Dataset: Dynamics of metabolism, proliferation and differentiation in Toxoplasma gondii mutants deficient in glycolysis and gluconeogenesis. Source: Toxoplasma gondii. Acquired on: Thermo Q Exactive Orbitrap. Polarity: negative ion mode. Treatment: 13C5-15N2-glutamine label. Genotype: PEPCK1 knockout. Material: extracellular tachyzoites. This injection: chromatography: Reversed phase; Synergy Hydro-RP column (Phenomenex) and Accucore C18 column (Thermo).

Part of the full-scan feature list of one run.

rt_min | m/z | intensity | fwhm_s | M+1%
1.08 | 615.087 | 2.5e5 | 8 | -
1.08 | 576.566 | 2.5e5 | 3 | -
1.08 | 452.706 | 2.5e5 | 4 | -
1.08 | 174.828 | 2.4e5 | 2 | -
1.08 | 778.688 | 2.2e5 | 4 | -
1.08 | 704.755 | 2.2e5 | 3 | -
1.08 | 394.747 | 2.1e5 | 7 | -
1.08 | 542.859 | 2.0e5 | 5 | -
1.08 | 646.796 | 2.0e5 | 4 | -
1.08 | 557.128 | 1.9e5 | 6 | -
1.08 | 324.763 | 1.9e5 | 5 | -
1.08 | 504.630 | 1.9e5 | 2 | -
1.08 | 776.690 | 1.9e5 | 3 | -
1.08 | 135.029 | 1.8e5 | 2 | -
1.08 | 662.771 | 1.8e5 | 4 | -
1.08 | 518.607 | 1.7e5 | 3 | -
1.08 | 764.710 | 1.7e5 | 4 | -
1.08 | 718.732 | 1.7e5 | 3 | -
1.08 | 470.098 | 1.6e5 | 5 | -
1.08 | 762.714 | 1.6e5 | 4 | -
1.08 | 574.569 | 1.6e5 | 3 | -
1.08 | 384.718 | 1.6e5 | 5 | -
1.08 | 405.877 | 1.5e5 | 5 | -
1.08 | 562.589 | 1.5e5 | 4 | -
1.08 | 501.822 | 1.4e5 | 4 | -
1.08 | 323.029 | 1.4e5 | 2 | -
1.08 | 225.845 | 1.3e5 | 2 | -
1.08 | 474.917 | 1.3e5 | 5 | -
1.08 | 343.920 | 1.2e5 | 5 | -
1.08 | 138.920 | 1.2e5 | 5 | -
1.08 | 441.866 | 1.1e5 | 2 | -
1.08 | 571.105 | 1.1e5 | 2 | -
1.08 | 645.985 | 1.1e5 | 2 | -
1.08 | 465.832 | 1.1e5 | 4 | -
1.08 | 388.760 | 9.6e4 | 2 | -
1.08 | 631.061 | 8.7e4 | 3 | -
1.08 | 472.110 | 7.9e4 | 3 | -
1.08 | 156.895 | 7.7e4 | 2 | -
1.08 | 328.757 | 2.6e5 | 4 | -
1.08 | 434.123 | 2.6e5 | 8 | -
